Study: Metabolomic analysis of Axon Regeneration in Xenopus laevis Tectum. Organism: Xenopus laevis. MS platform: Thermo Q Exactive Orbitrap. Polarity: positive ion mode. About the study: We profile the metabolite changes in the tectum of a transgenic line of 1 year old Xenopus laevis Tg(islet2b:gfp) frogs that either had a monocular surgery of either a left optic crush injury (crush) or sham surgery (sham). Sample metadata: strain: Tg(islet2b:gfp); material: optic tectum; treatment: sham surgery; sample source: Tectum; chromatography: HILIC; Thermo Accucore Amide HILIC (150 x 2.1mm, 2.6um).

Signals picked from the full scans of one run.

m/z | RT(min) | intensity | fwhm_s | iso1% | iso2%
342.3354 | 2.61 | 1.5e6 | 5 | - | -
133.0757 | 2.61 | 1.4e6 | 5 | - | -
250.2005 | 2.61 | 1.3e6 | 4 | - | -
271.2735 | 2.61 | 1.3e6 | 5 | - | -
118.0862 | 2.61 | 1.3e6 | 4 | - | -
198.0971 | 2.61 | 1.3e6 | 4 | - | -
79.9901 | 2.61 | 1.2e6 | 5 | - | -
137.0585 | 2.61 | 1.1e6 | 5 | - | -
444.3304 | 2.61 | 1.1e6 | 5 | - | -
285.2891 | 2.61 | 1.0e6 | 5 | - | -
608.3830 | 2.61 | 1.0e6 | 5 | - | -
305.1559 | 2.61 | 1.0e6 | 4 | - | -
139.0498 | 2.61 | 9.8e5 | 4 | - | -
301.3283 | 2.61 | 9.7e5 | 5 | - | -
654.3957 | 2.61 | 9.5e5 | 5 | - | -
273.1663 | 2.61 | 8.5e5 | 4 | - | -
144.9818 | 2.61 | 8.1e5 | 4 | - | -
132.1016 | 2.61 | 7.5e5 | 4 | - | -
708.4870 | 2.61 | 6.4e5 | 4 | - | -
369.3500 | 2.61 | 6.2e5 | 4 | - | -
116.1069 | 2.61 | 6.1e5 | 4 | - | -
233.1740 | 2.61 | 5.9e5 | 4 | - | -
271.1153 | 2.61 | 5.8e5 | 4 | - | -
328.1379 | 2.61 | 5.5e5 | 4 | - | -
159.1123 | 2.61 | 5.0e5 | 4 | - | -
146.9799 | 2.61 | 4.3e5 | 4 | - | -
345.2299 | 2.61 | 4.3e5 | 8 | - | -
468.4396 | 2.61 | 4.0e5 | 4 | - | -
127.1228 | 2.61 | 3.8e5 | 4 | - | -
350.3251 | 2.61 | 3.6e5 | 13 | - | -
462.2405 | 2.61 | 3.3e5 | 4 | - | -
313.1974 | 2.61 | 3.0e5 | 5 | - | -
229.2713 | 2.61 | 2.8e5 | 4 | - | -
99.0555 | 2.61 | 2.3e5 | 5 | - | -
132.0029 | 2.61 | 2.3e5 | 7 | - | -
437.2341 | 2.61 | 2.3e5 | 7 | - | -
675.3248 | 2.61 | 2.3e5 | 4 | - | -
719.3511 | 2.61 | 2.2e5 | 4 | - | -
172.1690 | 2.61 | 2.1e5 | 5 | - | -
349.3282 | 2.61 | 2.1e5 | 5 | - | -
692.4039 | 2.61 | 2.1e5 | 6 | - | -
315.1414 | 2.61 | 2.1e5 | 12 | - | -
101.1075 | 2.61 | 2.0e5 | 9 | - | -
241.1831 | 2.61 | 1.8e5 | 6 | - | -
179.0632 | 2.61 | 1.8e5 | 6 | - | -
390.2391 | 2.61 | 1.8e5 | 7 | - | -
139.1226 | 2.70 | 2.0e6 | 5 | - | -
250.2004 | 2.70 | 2.0e6 | 4 | 13 | -
141.1382 | 2.70 | 2.0e6 | 4 | - | -
100.1122 | 2.70 | 2.0e6 | 4 | - | -
620.4347 | 2.70 | 2.0e6 | 5 | 26 | -
271.2734 | 2.70 | 2.0e6 | 4 | - | -
353.1440 | 2.70 | 1.9e6 | 4 | - | -
251.1844 | 2.70 | 1.8e6 | 4 | - | -
314.3042 | 2.70 | 1.8e6 | 6 | - | -
263.0879 | 2.70 | 1.8e6 | 5 | - | -
198.0971 | 2.70 | 1.7e6 | 4 | - | -
520.3307 | 2.70 | 1.7e6 | 5 | - | -
308.2420 | 2.70 | 1.7e6 | 4 | - | -
285.2890 | 2.70 | 1.5e6 | 4 | - | -
328.2317 | 2.70 | 1.5e6 | 5 | - | -
195.1221 | 2.70 | 1.5e6 | 9 | - | -
118.0862 | 2.70 | 1.4e6 | 4 | - | -
318.2781 | 2.70 | 1.4e6 | 6 | - | -
366.2908 | 2.70 | 1.4e6 | 6 | - | -
564.3570 | 2.70 | 1.4e6 | 7 | - | -
258.2782 | 2.70 | 1.4e6 | 5 | - | -
444.3303 | 2.70 | 1.4e6 | 5 | - | -
654.3954 | 2.70 | 1.4e6 | 5 | - | -
478.2914 | 2.70 | 1.3e6 | 6 | - | -
296.2421 | 2.70 | 1.3e6 | 6 | - | -
217.1040 | 2.70 | 1.3e6 | 5 | - | -
522.3174 | 2.70 | 1.3e6 | 4 | - | -
102.1278 | 2.70 | 1.3e6 | 4 | - | -
300.2887 | 2.70 | 1.2e6 | 7 | - | -
133.0757 | 2.70 | 1.2e6 | 4 | - | -
180.0874 | 2.70 | 1.2e6 | 6 | - | -
111.0917 | 2.70 | 1.2e6 | 9 | - | -
664.4604 | 2.70 | 1.2e6 | 5 | - | -
261.1298 | 2.70 | 1.2e6 | 4 | - | -
348.3248 | 2.70 | 1.2e6 | 7 | - | -
196.2054 | 2.70 | 1.1e6 | 5 | - | -
268.2108 | 2.70 | 1.1e6 | 4 | - | -
139.0498 | 2.70 | 1.1e6 | 4 | - | -
698.4220 | 2.70 | 1.1e6 | 10 | - | -
252.1432 | 2.70 | 1.1e6 | 7 | - | -
285.3270 | 2.70 | 1.1e6 | 8 | - | -
336.2359 | 2.70 | 1.0e6 | 5 | - | -
182.1898 | 2.70 | 1.0e6 | 5 | - | -
270.2782 | 2.70 | 9.7e5 | 6 | - | -
239.1480 | 2.70 | 9.7e5 | 6 | - | -
312.2885 | 2.70 | 9.6e5 | 4 | - | -
148.0964 | 2.70 | 9.4e5 | 5 | - | -
195.1486 | 2.70 | 9.3e5 | 5 | - | -
168.0650 | 2.70 | 9.2e5 | 7 | - | -
536.6110 | 2.70 | 9.1e5 | 5 | - | -
330.2264 | 2.70 | 8.7e5 | 6 | - | -
270.3145 | 2.70 | 8.7e5 | 7 | - | -
114.1277 | 2.70 | 8.5e5 | 5 | - | -
400.3043 | 2.70 | 8.4e5 | 13 | - | -
244.1899 | 2.70 | 7.6e5 | 8 | - | -
91.0544 | 2.70 | 7.2e5 | 8 | - | -
277.0768 | 2.70 | 7.1e5 | 7 | - | -
652.4092 | 2.70 | 7.1e5 | 9 | - | -
696.4350 | 2.70 | 7.0e5 | 5 | - | -
328.1378 | 2.70 | 6.9e5 | 6 | - | -
428.3356 | 2.70 | 6.9e5 | 5 | - | -
312.3613 | 2.70 | 6.7e5 | 6 | - | -
434.2652 | 2.70 | 6.4e5 | 6 | - | -
115.1229 | 2.70 | 6.4e5 | 9 | - | -
97.0762 | 2.70 | 6.3e5 | 4 | - | -
472.3616 | 2.70 | 6.2e5 | 4 | - | -
322.1342 | 2.70 | 6.1e5 | 5 | - | -
336.2729 | 2.70 | 6.1e5 | 5 | - | -
206.1016 | 2.70 | 6.1e5 | 9 | - | -
340.3923 | 2.70 | 6.0e5 | 7 | - | -
752.5139 | 2.70 | 5.9e5 | 5 | - | -
568.3397 | 2.70 | 5.9e5 | 5 | - | -
230.2470 | 2.70 | 5.8e5 | 5 | - | -
440.4082 | 2.70 | 5.7e5 | 5 | - | -
215.1247 | 2.70 | 5.7e5 | 5 | - | -
159.1124 | 2.70 | 5.6e5 | 4 | - | -
158.1535 | 2.70 | 5.4e5 | 8 | - | -
278.2317 | 2.70 | 5.0e5 | 8 | - | -
307.0916 | 2.70 | 4.7e5 | 6 | - | -
271.1152 | 2.70 | 4.7e5 | 7 | - | -
295.0872 | 2.70 | 4.7e5 | 6 | - | -
612.3661 | 2.70 | 4.6e5 | 9 | - | -
452.3202 | 2.70 | 4.6e5 | 5 | - | -
354.4081 | 2.70 | 4.1e5 | 8 | - | -
123.0551 | 2.70 | 3.8e5 | 4 | - | -
291.2154 | 2.70 | 3.7e5 | 9 | - | -
336.3095 | 2.70 | 3.7e5 | 5 | - | -
414.3350 | 2.70 | 3.7e5 | 6 | - | -
278.0662 | 2.70 | 3.0e5 | 8 | - | -
197.2088 | 2.70 | 2.9e5 | 9 | - | -
124.0867 | 2.70 | 2.9e5 | 7 | - | -
224.1848 | 2.70 | 2.9e5 | 5 | - | -
403.1920 | 2.70 | 2.9e5 | 9 | - | -
452.5174 | 2.70 | 2.8e5 | 9 | - | -
87.7149 | 2.70 | 2.7e5 | 7 | - | -
110.0713 | 2.70 | 2.7e5 | 3 | - | -
322.2941 | 2.70 | 2.6e5 | 14 | - | -
420.3301 | 2.70 | 2.6e5 | 60 | - | -
226.1278 | 2.70 | 2.5e5 | 6 | - | -
416.2262 | 2.70 | 2.4e5 | 9 | - | -
87.7142 | 2.70 | 2.4e5 | 8 | - | -
129.1020 | 2.70 | 2.3e5 | 6 | - | -
789.4473 | 2.70 | 2.2e5 | 9 | - | -
708.5093 | 2.70 | 2.2e5 | 8 | - | -
87.7159 | 2.70 | 2.2e5 | 7 | - | -
774.6058 | 2.70 | 2.1e5 | 12 | - | -
87.7193 | 2.70 | 1.7e5 | 13 | - | -
122.0810 | 2.80 | 5.7e5 | 27 | - | -
83.0595 | 2.82 | 4.0e5 | 8 | - | -
83.0624 | 2.82 | 2.9e5 | 5 | - | -
271.3178 | 2.87 | 1.9e5 | 6 | - | -
83.0612 | 2.91 | 1.1e6 | 6 | - | -
115.1229 | 2.91 | 4.9e5 | 8 | - | -
83.0627 | 2.91 | 3.5e5 | 5 | - | -
105.0424 | 2.93 | 1.6e6 | 5 | - | -
104.1071 | 2.93 | 1.4e6 | 3 | - | -
100.0871 | 2.93 | 5.4e5 | 19 | - | -
69.0452 | 2.93 | 5.2e5 | 8 | - | -
101.1074 | 2.93 | 1.9e5 | 13 | - | -
352.1810 | 2.94 | 1.2e6 | 15 | 24 | -
118.0861 | 2.94 | 5.8e5 | 17 | - | -
215.1247 | 2.94 | 2.1e5 | 5 | - | -
273.1662 | 2.94 | 2.0e5 | 5 | - | -
177.0877 | 2.96 | 1.2e6 | 15 | 12 | -
205.0787 | 2.96 | 7.9e5 | 16 | 11 | -
138.1216 | 2.96 | 5.8e5 | 64 | - | -
75.1002 | 2.96 | 5.4e5 | 18 | - | -
251.1843 | 2.96 | 4.8e5 | 18 | - | -
308.2419 | 2.96 | 4.6e5 | 29 | - | -
576.4083 | 2.96 | 4.3e5 | 18 | - | -
414.1462 | 2.96 | 4.3e5 | 12 | 28 | -
118.1225 | 2.96 | 3.8e5 | 20 | - | -
444.3302 | 2.96 | 3.3e5 | 19 | 25 | -
296.2420 | 2.96 | 3.1e5 | 15 | 20 | -
610.3692 | 2.96 | 2.5e5 | 18 | - | -
337.1450 | 2.96 | 2.5e5 | 16 | - | -
478.2911 | 2.96 | 2.4e5 | 16 | - | -
284.3383 | 2.96 | 2.4e5 | 23 | - | -
366.2907 | 2.96 | 2.2e5 | 29 | - | -
168.1225 | 2.96 | 2.2e5 | 25 | - | -
698.4212 | 2.96 | 1.8e5 | 16 | - | -
369.3499 | 2.96 | 1.7e5 | 8 | - | -
608.3824 | 2.96 | 1.7e5 | 6 | - | -
250.2003 | 2.98 | 9.0e5 | 24 | 13 | -
152.0813 | 2.98 | 6.1e5 | 50 | - | -
268.2107 | 2.98 | 4.5e5 | 19 | - | -
532.3822 | 2.98 | 4.5e5 | 19 | 31 | -
233.1738 | 2.98 | 4.4e5 | 17 | 13 | -
285.2889 | 2.98 | 4.3e5 | 26 | 21 | -
258.2781 | 2.98 | 4.2e5 | 47 | - | -
314.3040 | 2.98 | 4.1e5 | 28 | - | -
566.3433 | 2.98 | 2.9e5 | 9 | 48 | 30
182.1897 | 2.98 | 2.8e5 | 19 | - | -
210.1692 | 2.98 | 2.8e5 | 13 | - | -
278.2315 | 2.98 | 2.7e5 | 10 | - | -
312.2156 | 2.98 | 2.4e5 | 14 | - | -
67.0296 | 2.98 | 1.9e5 | 63 | - | -
350.3251 | 2.98 | 1.9e5 | 17 | - | -
134.0807 | 2.98 | 1.8e5 | 7 | - | -
708.4863 | 2.98 | 1.8e5 | 28 | - | -
345.2298 | 2.98 | 1.7e5 | 18 | - | -
77.0713 | 2.98 | 1.7e5 | 58 | - | -
210.1329 | 2.98 | 1.6e5 | 9 | - | -
96.0558 | 3.00 | 5.0e5 | 80 | - | -
106.0863 | 3.00 | 3.1e5 | 14 | - | -
114.1276 | 3.00 | 1.9e5 | 29 | - | -
100.0870 | 3.01 | 6.9e5 | 6 | - | -
400.3042 | 3.01 | 1.7e5 | 18 | - | -
298.3456 | 3.03 | 2.0e6 | 22 | - | -
102.0914 | 3.03 | 1.6e6 | 12 | - | -
125.1071 | 3.03 | 1.5e6 | 16 | - | -
318.2909 | 3.03 | 1.4e6 | 19 | 16 | 28
208.1172 | 3.03 | 8.8e5 | 15 | - | -
256.1744 | 3.03 | 8.7e5 | 17 | - | -
326.3768 | 3.03 | 8.0e5 | 25 | 25 | -
212.1484 | 3.03 | 7.6e5 | 29 | - | -
388.2524 | 3.03 | 7.5e5 | 29 | 19 | -
240.1796 | 3.03 | 7.3e5 | 18 | 10 | -
299.3044 | 3.03 | 6.5e5 | 73 | - | -
354.4079 | 3.03 | 6.2e5 | 18 | 28 | -
195.1220 | 3.03 | 5.9e5 | 29 | - | -
271.2732 | 3.03 | 5.2e5 | 81 | - | -
313.3199 | 3.03 | 5.1e5 | 46 | 30 | -
336.2359 | 3.03 | 4.8e5 | 17 | - | -
137.0584 | 3.03 | 4.0e5 | 13 | - | -
388.3921 | 3.03 | 3.7e5 | 17 | 33 | -
252.1431 | 3.03 | 3.3e5 | 23 | - | -
148.0963 | 3.03 | 3.2e5 | 17 | - | -
318.2779 | 3.03 | 3.2e5 | 14 | - | -
520.3308 | 3.03 | 3.2e5 | 29 | 21 | -
522.3172 | 3.03 | 3.0e5 | 16 | 27 | 32
244.1898 | 3.03 | 2.6e5 | 16 | - | -
664.4602 | 3.03 | 2.6e5 | 19 | 38 | -
328.2316 | 3.03 | 2.5e5 | 10 | - | -
654.3951 | 3.03 | 2.4e5 | 13 | - | -
239.1479 | 3.03 | 2.4e5 | 16 | - | -
168.0649 | 3.03 | 2.3e5 | 8 | - | -
263.0879 | 3.03 | 2.2e5 | 8 | - | -
166.0718 | 3.03 | 2.2e5 | 13 | - | -
155.1173 | 3.03 | 2.2e5 | 17 | - | -
190.1067 | 3.03 | 2.1e5 | 13 | - | -
347.3124 | 3.03 | 2.1e5 | 18 | - | -
336.2730 | 3.03 | 2.0e5 | 12 | - | -
330.2261 | 3.03 | 2.0e5 | 16 | - | -
196.2053 | 3.03 | 1.9e5 | 17 | - | -
376.3559 | 3.03 | 1.8e5 | 20 | - | -
158.1534 | 3.03 | 1.7e5 | 21 | - | -
322.1343 | 3.03 | 1.6e5 | 12 | - | -
138.0657 | 3.05 | 1.9e6 | 130 | - | -
167.0922 | 3.05 | 2.9e5 | 13 | - | -
102.0550 | 3.07 | 1.5e6 | 13 | - | -
95.0242 | 3.07 | 8.2e5 | 120 | - | -
92.9455 | 3.07 | 2.8e5 | 17 | - | -
776.5447 | 3.07 | 2.7e5 | 7 | - | -
134.0807 | 3.07 | 2.7e5 | 17 | - | -
864.5502 | 3.07 | 2.4e5 | 16 | - | -
98.0431 | 3.07 | 1.8e5 | 32 | - | -
346.3090 | 3.08 | 8.3e5 | 27 | - | -
285.3269 | 3.08 | 2.0e5 | 37 | - | -
325.1532 | 3.10 | 4.2e5 | 17 | - | -
90.0916 | 3.12 | 4.7e5 | 49 | - | -
300.3248 | 3.14 | 1.6e6 | 28 | 23 | -
272.2572 | 3.14 | 1.3e6 | 20 | 19 | -
280.0955 | 3.14 | 1.2e6 | 20 | - | -
272.0991 | 3.14 | 9.8e5 | 15 | 11 | -
270.3144 | 3.14 | 9.1e5 | 22 | - | -
340.3924 | 3.14 | 8.4e5 | 22 | 24 | -
348.3246 | 3.14 | 4.6e5 | 25 | 24 | -
374.3402 | 3.14 | 3.1e5 | 25 | - | -
372.2419 | 3.14 | 2.5e5 | 23 | - | -
312.2883 | 3.14 | 2.4e5 | 7 | - | -
440.2659 | 3.14 | 1.9e5 | 45 | - | -
159.1123 | 3.14 | 1.8e5 | 26 | - | -
193.1329 | 3.14 | 1.8e5 | 36 | - | -
368.3508 | 3.14 | 1.8e5 | 20 | - | -
102.0914 | 3.15 | 1.8e6 | 17 | 7 | -
775.5436 | 3.15 | 1.2e6 | 17 | - | -
305.3019 | 3.15 | 1.0e6 | 28 | 10 | -
812.5196 | 3.15 | 9.1e5 | 18 | - | -
146.1170 | 3.15 | 8.6e5 | 8 | - | -
312.3611 | 3.15 | 8.1e5 | 22 | 24 | -
228.2677 | 3.15 | 6.2e5 | 46 | 18 | -
299.3489 | 3.15 | 4.3e5 | 20 | - | -
300.2885 | 3.15 | 4.1e5 | 22 | - | -
342.3352 | 3.15 | 3.5e5 | 17 | - | -
599.3876 | 3.15 | 2.8e5 | 21 | 37 | -
206.1015 | 3.15 | 2.7e5 | 37 | - | -
270.2780 | 3.15 | 2.3e5 | 20 | - | -
358.2262 | 3.15 | 2.1e5 | 17 | - | -
316.3197 | 3.15 | 2.1e5 | 45 | - | -
242.2832 | 3.15 | 2.0e5 | 28 | - | -
576.4306 | 3.15 | 1.8e5 | 9 | 43 | -
353.1439 | 3.15 | 1.7e5 | 8 | - | -
865.5532 | 3.15 | 1.7e5 | 17 | - | -
111.0552 | 3.17 | 1.7e5 | 39 | - | -
813.5228 | 3.20 | 4.2e5 | 19 | - | -
138.0424 | 3.22 | 4.5e5 | 14 | - | -
84.0811 | 3.22 | 2.4e5 | 124 | - | -
94.0653 | 3.24 | 7.3e5 | 53 | - | -
273.0831 | 3.24 | 5.3e5 | 9 | 14 | -
72.0812 | 3.24 | 4.7e5 | 41 | - | -
810.5036 | 3.24 | 3.7e5 | 31 | - | -
554.2856 | 3.26 | 1.0e6 | 9 | 32 | -
528.2700 | 3.26 | 2.9e5 | 7 | - | -
300.2005 | 3.29 | 1.2e6 | 7 | - | -
344.2265 | 3.29 | 1.1e6 | 8 | - | -
578.9033 | 3.29 | 7.3e5 | 3 | - | -
564.8877 | 3.29 | 7.0e5 | 3 | - | -
133.0756 | 3.29 | 6.8e5 | 7 | - | -
198.0970 | 3.29 | 6.6e5 | 7 | - | -
554.9034 | 3.29 | 5.0e5 | 3 | - | -
120.0554 | 3.29 | 4.5e5 | 126 | - | -
488.3562 | 3.29 | 4.2e5 | 29 | - | -
620.4343 | 3.29 | 4.2e5 | 9 | 39 | -
460.2674 | 3.29 | 4.1e5 | 7 | - | -
476.3046 | 3.29 | 4.0e5 | 29 | - | -
100.0394 | 3.29 | 2.9e5 | 65 | - | -
540.8877 | 3.29 | 2.7e5 | 3 | - | -
550.8722 | 3.29 | 2.6e5 | 4 | - | -
564.3566 | 3.29 | 2.2e5 | 7 | - | -
581.9139 | 3.29 | 2.2e5 | 3 | - | -
452.3199 | 3.29 | 2.0e5 | 6 | - | -
141.1017 | 3.29 | 1.9e5 | 38 | - | -
537.8762 | 3.29 | 1.8e5 | 3 | - | -
277.0766 | 3.29 | 1.8e5 | 22 | - | -
199.0004 | 3.29 | 1.8e5 | 9 | - | -
87.0555 | 3.29 | 1.7e5 | 22 | - | -
127.1227 | 3.29 | 1.7e5 | 7 | - | -
83.0576 | 3.31 | 3.2e5 | 7 | - | -
462.3477 | 3.33 | 7.4e5 | 5 | 32 | -
432.2786 | 3.33 | 5.6e5 | 29 | - | -
180.0583 | 3.33 | 4.2e5 | 5 | - | -
708.5087 | 3.33 | 2.6e5 | 7 | 60 | -
432.2364 | 3.33 | 2.1e5 | 6 | - | -
205.0787 | 3.34 | 1.7e6 | 7 | 12 | -
146.1171 | 3.34 | 1.4e6 | 4 | - | -
167.1537 | 3.34 | 8.3e5 | 6 | - | -
111.0916 | 3.34 | 6.5e5 | 6 | - | -
139.1225 | 3.34 | 5.9e5 | 7 | - | -
132.1015 | 3.34 | 5.0e5 | 8 | - | -
282.3144 | 3.34 | 4.6e5 | 7 | - | -
136.0501 | 3.34 | 4.1e5 | 64 | - | -
88.1124 | 3.34 | 3.9e5 | 7 | - | -
79.9901 | 3.34 | 2.3e5 | 23 | - | -
149.0817 | 3.34 | 2.0e5 | 28 | - | -
680.4776 | 3.34 | 1.7e5 | 6 | 45 | -
728.5560 | 3.38 | 6.1e5 | 32 | - | -
82.0484 | 3.40 | 7.2e5 | 14 | - | -
702.5411 | 3.40 | 2.8e5 | 6 | - | -
750.5405 | 3.41 | 1.8e6 | 19 | - | -
748.5245 | 3.41 | 1.2e6 | 18 | - | -
838.5356 | 3.41 | 1.0e6 | 18 | - | -
80.0498 | 3.41 | 6.5e5 | 94 | - | -
528.2698 | 3.41 | 2.7e5 | 16 | - | -
79.0295 | 3.41 | 2.3e5 | 75 | - | -
840.5479 | 3.41 | 1.7e5 | 9 | 65 | -
138.0423 | 3.43 | 7.7e5 | 8 | - | -
273.0830 | 3.43 | 7.3e5 | 8 | 11 | -
530.2854 | 3.43 | 6.0e5 | 18 | - | -
814.5356 | 3.43 | 2.0e5 | 19 | 69 | -
811.5067 | 3.43 | 1.8e5 | 13 | - | -
388.2400 | 3.43 | 1.7e5 | 34 | - | -
134.0807 | 3.45 | 2.5e5 | 26 | - | -
790.5349 | 3.47 | 1.3e6 | 19 | 60 | -
776.5570 | 3.47 | 9.4e5 | 19 | 58 | -
839.5386 | 3.47 | 6.3e5 | 15 | - | -
749.5279 | 3.47 | 5.7e5 | 14 | - | -
236.1496 | 3.47 | 3.3e5 | 17 | - | -
722.5089 | 3.47 | 1.7e5 | 15 | 48 | -
766.5364 | 3.48 | 1.1e6 | 21 | 57 | -
751.5437 | 3.48 | 9.1e5 | 19 | - | -
146.1170 | 3.48 | 9.1e5 | 4 | - | -
156.1377 | 3.48 | 6.4e5 | 22 | 10 | -
738.5038 | 3.48 | 5.4e5 | 21 | 51 | -
288.2884 | 3.48 | 4.3e5 | 35 | - | -
233.2003 | 3.48 | 3.9e5 | 46 | - | -
752.5565 | 3.48 | 3.6e5 | 20 | 59 | -
762.5038 | 3.48 | 3.3e5 | 19 | 55 | -
159.0271 | 3.48 | 3.2e5 | 13 | - | -
358.2261 | 3.48 | 2.5e5 | 12 | - | -
175.0010 | 3.48 | 2.4e5 | 5 | - | -
724.5249 | 3.48 | 2.3e5 | 20 | 54 | -
726.5406 | 3.48 | 2.3e5 | 23 | 44 | -
788.5194 | 3.48 | 2.2e5 | 15 | - | -
531.2889 | 3.48 | 2.0e5 | 19 | - | -
83.0629 | 3.52 | 2.1e5 | 12 | - | -
82.0484 | 3.54 | 6.6e5 | 7 | - | -
71.0245 | 3.54 | 5.1e5 | 114 | - | -
83.0563 | 3.54 | 3.5e5 | 9 | - | -
700.5247 | 3.55 | 4.6e5 | 35 | 48 | -
729.5592 | 3.55 | 2.9e5 | 26 | - | -
791.5747 | 3.55 | 2.7e5 | 4 | - | -
92.5080 | 3.55 | 2.2e5 | 3 | - | -
104.1070 | 3.62 | 1.1e6 | 6 | - | -
